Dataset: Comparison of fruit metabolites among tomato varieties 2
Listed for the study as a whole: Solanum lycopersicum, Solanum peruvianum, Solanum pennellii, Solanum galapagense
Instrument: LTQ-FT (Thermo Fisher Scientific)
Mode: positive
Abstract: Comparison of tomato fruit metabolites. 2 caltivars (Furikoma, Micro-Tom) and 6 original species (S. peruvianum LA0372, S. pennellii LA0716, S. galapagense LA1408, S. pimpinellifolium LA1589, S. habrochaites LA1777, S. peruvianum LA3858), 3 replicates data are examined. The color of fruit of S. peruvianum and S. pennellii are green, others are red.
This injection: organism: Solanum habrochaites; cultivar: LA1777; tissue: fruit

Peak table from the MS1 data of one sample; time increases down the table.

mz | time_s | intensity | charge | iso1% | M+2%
611.278 | 212 | 8.9e3 | - | - | -
610.244 | 212 | 6.7e3 | - | - | -
579.272 | 212 | 6.3e3 | - | - | -
818.419 | 214 | 7.3e4 | 2 | 76 | -
267.952 | 214 | 6.6e4 | - | - | -
834.415 | 214 | 1.6e4 | - | - | -
269.811 | 214 | 1.0e4 | - | - | -
313.993 | 214 | 9.7e3 | - | - | -
539.599 | 214 | 8.3e3 | - | - | -
310.998 | 214 | 7.8e3 | - | - | -
609.232 | 214 | 6.5e3 | - | - | -
308.009 | 214 | 5.4e3 | - | - | -
553.268 | 216 | 4.1e4 | 3 | 79 | -
380.035 | 216 | 1.4e4 | - | - | -
541.286 | 216 | 6.8e3 | - | - | -
1218.514 | 217 | 4.9e3 | - | - | -
376.034 | 219 | 9.4e3 | - | - | -
378.037 | 220 | 6.8e4 | - | - | -
539.615 | 222 | 8.5e3 | - | - | -
1115.074 | 225 | 1.1e4 | - | - | -
1104.713 | 227 | 8.8e3 | - | - | -
1217.566 | 228 | 2.8e4 | - | - | -
1118.735 | 228 | 1.8e4 | - | - | -
811.440 | 228 | 1.4e4 | - | - | -
1360.767 | 228 | 1.0e4 | 1 | 94 | -
1495.788 | 228 | 9.0e3 | - | - | -
1123.643 | 228 | 6.2e3 | - | - | -
378.036 | 230 | 7.3e4 | - | - | -
553.264 | 231 | 3.0e4 | - | - | -
579.272 | 231 | 7.7e3 | - | - | -
553.253 | 233 | 9.6e3 | - | - | -
265.951 | 233 | 6.4e3 | - | - | -
1101.738 | 233 | 6.1e3 | - | - | -
1217.510 | 233 | 5.0e3 | - | - | -
265.954 | 234 | 6.0e4 | - | - | -
267.952 | 234 | 5.8e4 | - | - | -
376.039 | 234 | 5.6e4 | - | - | -
309.005 | 234 | 5.5e4 | - | - | -
376.035 | 234 | 8.5e3 | - | - | -
215.848 | 234 | 7.0e3 | - | - | -
267.947 | 236 | 6.2e3 | - | - | -
312.001 | 236 | 5.6e3 | - | - | -
821.412 | 237 | 1.0e4 | 2 | 87 | -
834.423 | 240 | 1.1e4 | - | - | -
553.604 | 242 | 2.3e4 | - | - | -
376.041 | 244 | 4.6e4 | - | - | -
265.956 | 244 | 3.8e4 | - | - | -
540.619 | 244 | 1.2e4 | - | - | -
811.893 | 245 | 5.1e3 | - | - | -
380.033 | 250 | 1.8e4 | - | - | -
267.951 | 252 | 5.1e4 | - | - | -
810.880 | 252 | 4.4e4 | - | - | -
1217.553 | 252 | 2.8e4 | - | - | -
235.183 | 252 | 2.8e4 | - | - | -
313.000 | 252 | 1.7e4 | - | - | -
553.587 | 252 | 1.0e4 | - | - | -
821.917 | 252 | 1.0e4 | - | - | -
818.396 | 252 | 1.0e4 | - | - | -
222.948 | 252 | 9.6e3 | - | - | -
579.272 | 252 | 9.1e3 | - | - | -
378.039 | 255 | 5.5e4 | - | - | -
553.268 | 255 | 2.9e4 | - | - | -
415.451 | 259 | 1.0e4 | - | - | -
378.031 | 259 | 8.8e3 | - | - | -
359.742 | 259 | 6.3e3 | - | - | -
810.381 | 261 | 4.9e4 | - | - | -
539.606 | 261 | 7.5e3 | - | - | -
313.992 | 263 | 1.3e4 | - | - | -
359.748 | 263 | 7.6e3 | - | - | -
610.245 | 263 | 4.9e3 | - | - | -
834.917 | 264 | 1.1e4 | - | - | -
811.441 | 264 | 1.1e4 | - | - | -
539.623 | 264 | 8.8e3 | - | - | -
379.040 | 264 | 7.4e3 | - | - | -
571.330 | 266 | 5.1e3 | - | - | -
310.006 | 267 | 9.1e3 | - | - | -
1218.558 | 269 | 1.6e4 | - | - | -
1080.562 | 269 | 9.8e3 | - | - | -
553.253 | 269 | 8.8e3 | - | - | -
1123.643 | 269 | 7.0e3 | - | - | -
811.388 | 274 | 1.4e4 | - | - | -
1140.664 | 274 | 1.1e4 | - | - | -
1361.266 | 274 | 9.7e3 | - | - | -
610.263 | 275 | 1.4e4 | - | - | -
265.954 | 277 | 5.2e4 | - | - | -
309.993 | 277 | 2.5e4 | - | - | -
1217.555 | 277 | 2.2e4 | 1 | 73 | -
830.398 | 278 | 1.1e4 | - | - | -
236.184 | 280 | 3.0e4 | - | - | -
1114.573 | 280 | 9.4e3 | - | - | -
821.912 | 280 | 8.4e3 | - | - | -
818.395 | 280 | 6.3e3 | - | - | -
1103.716 | 283 | 1.3e4 | - | - | -
612.293 | 283 | 1.0e4 | - | - | -
269.811 | 283 | 8.5e3 | - | - | -
539.624 | 285 | 1.0e4 | - | - | -
1361.780 | 285 | 8.1e3 | - | - | -
267.952 | 286 | 7.1e4 | - | - | -
553.270 | 286 | 6.2e4 | 3 | 70 | -
1101.732 | 286 | 5.7e4 | - | - | -
610.304 | 286 | 2.3e4 | - | - | -
539.615 | 286 | 8.9e3 | - | - | -
309.002 | 286 | 8.7e3 | - | - | -
835.421 | 286 | 6.9e3 | - | - | -
812.927 | 286 | 6.0e3 | - | - | -
236.185 | 288 | 3.0e4 | - | - | -
215.849 | 288 | 6.8e3 | - | - | -
1139.683 | 289 | 8.7e3 | - | - | -
309.005 | 291 | 5.0e4 | - | - | -
810.380 | 291 | 4.6e4 | - | - | -
309.995 | 292 | 6.6e4 | - | - | -
311.002 | 292 | 5.3e4 | - | - | -
269.948 | 292 | 1.5e4 | - | - | -
415.199 | 292 | 1.5e4 | - | - | -
1118.734 | 292 | 1.4e4 | - | - | -
610.316 | 292 | 5.3e3 | - | - | -
312.999 | 296 | 1.5e4 | - | - | -
1495.791 | 296 | 9.1e3 | - | - | -
821.409 | 296 | 6.2e3 | - | - | -
265.954 | 297 | 6.0e4 | - | - | -
1217.573 | 297 | 2.1e4 | - | - | -
378.031 | 299 | 9.0e3 | - | - | -
359.743 | 299 | 6.5e3 | - | - | -
236.185 | 302 | 2.9e4 | - | - | -
1114.578 | 303 | 7.7e3 | - | - | -
1217.580 | 308 | 1.8e4 | - | - | -
811.889 | 308 | 5.2e3 | - | - | -
267.952 | 311 | 4.7e4 | - | - | -
378.031 | 311 | 8.7e3 | - | - | -
540.948 | 314 | 1.5e4 | - | - | -
1115.560 | 314 | 1.2e4 | - | - | -
539.615 | 314 | 7.2e3 | - | - | -
267.951 | 316 | 5.0e4 | - | - | -
359.749 | 316 | 7.8e3 | - | - | -
269.812 | 316 | 7.5e3 | - | - | -
810.972 | 318 | 6.2e3 | - | - | -
558.922 | 319 | 6.6e3 | - | - | -
265.954 | 321 | 4.9e4 | - | - | -
313.993 | 321 | 1.5e4 | - | - | -
611.278 | 321 | 1.4e4 | - | - | -
818.394 | 321 | 8.0e3 | 2 | 77 | -
1217.509 | 321 | 7.9e3 | - | - | -
641.273 | 321 | 7.6e3 | - | - | -
236.184 | 322 | 3.5e4 | - | - | -
269.948 | 322 | 1.7e4 | - | - | -
810.953 | 322 | 1.5e4 | - | - | -
810.345 | 322 | 9.4e3 | - | - | -
309.995 | 324 | 8.4e4 | - | - | -
307.998 | 324 | 7.8e4 | - | - | -
265.954 | 324 | 6.6e4 | - | - | -
267.951 | 324 | 6.0e4 | - | - | -
309.005 | 324 | 5.7e4 | - | - | -
553.598 | 324 | 3.2e4 | - | - | -
570.327 | 324 | 3.0e4 | - | - | -
1114.559 | 324 | 1.6e4 | - | - | -
625.280 | 324 | 1.1e4 | - | - | -
539.629 | 324 | 1.0e4 | - | - | -
835.415 | 324 | 7.9e3 | - | - | -
540.939 | 324 | 4.9e3 | - | - | -
819.923 | 326 | 7.2e3 | - | - | -
558.588 | 329 | 8.5e3 | - | - | -
810.846 | 329 | 8.2e3 | - | - | -
553.253 | 329 | 7.8e3 | 3 | 92 | -
376.034 | 330 | 1.0e4 | - | - | -
1123.644 | 330 | 6.5e3 | - | - | -
1103.709 | 332 | 1.7e4 | - | - | -
1115.059 | 332 | 1.7e4 | - | - | -
812.925 | 332 | 7.2e3 | - | - | -
235.175 | 332 | 4.8e3 | - | - | -
378.036 | 335 | 6.3e4 | - | - | -
311.002 | 335 | 4.9e4 | - | - | -
309.005 | 337 | 5.2e4 | - | - | -
810.936 | 337 | 3.0e4 | - | - | -
579.271 | 338 | 6.4e3 | - | - | -
359.746 | 341 | 7.9e3 | - | - | -
821.412 | 343 | 6.9e3 | - | - | -
265.955 | 345 | 5.1e4 | - | - | -
1102.666 | 345 | 8.0e3 | - | - | -
548.273 | 345 | 6.7e3 | - | - | -
313.993 | 346 | 1.3e4 | - | - | -
311.002 | 348 | 5.1e4 | 1 | 7 | -
829.895 | 350 | 2.1e4 | - | - | -
611.277 | 350 | 1.1e4 | - | - | -
309.001 | 350 | 5.7e3 | - | - | -
310.006 | 353 | 5.8e3 | - | - | -
265.954 | 354 | 5.6e4 | - | - | -
810.381 | 354 | 5.2e4 | - | - | -
1139.661 | 354 | 1.6e4 | - | - | -
269.949 | 354 | 1.6e4 | - | - | -
609.241 | 354 | 1.4e4 | - | - | -
415.450 | 354 | 1.3e4 | - | - | -
810.345 | 354 | 9.2e3 | - | - | -
1118.691 | 354 | 6.2e3 | - | - | -
553.264 | 356 | 3.5e4 | - | - | -
1217.564 | 356 | 3.1e4 | 1 | 75 | 38
380.033 | 356 | 2.2e4 | - | - | -
1118.733 | 356 | 1.9e4 | 1 | 58 | -
1101.663 | 356 | 1.3e4 | - | - | -
1114.556 | 356 | 1.2e4 | - | - | -
834.916 | 356 | 1.2e4 | - | - | -
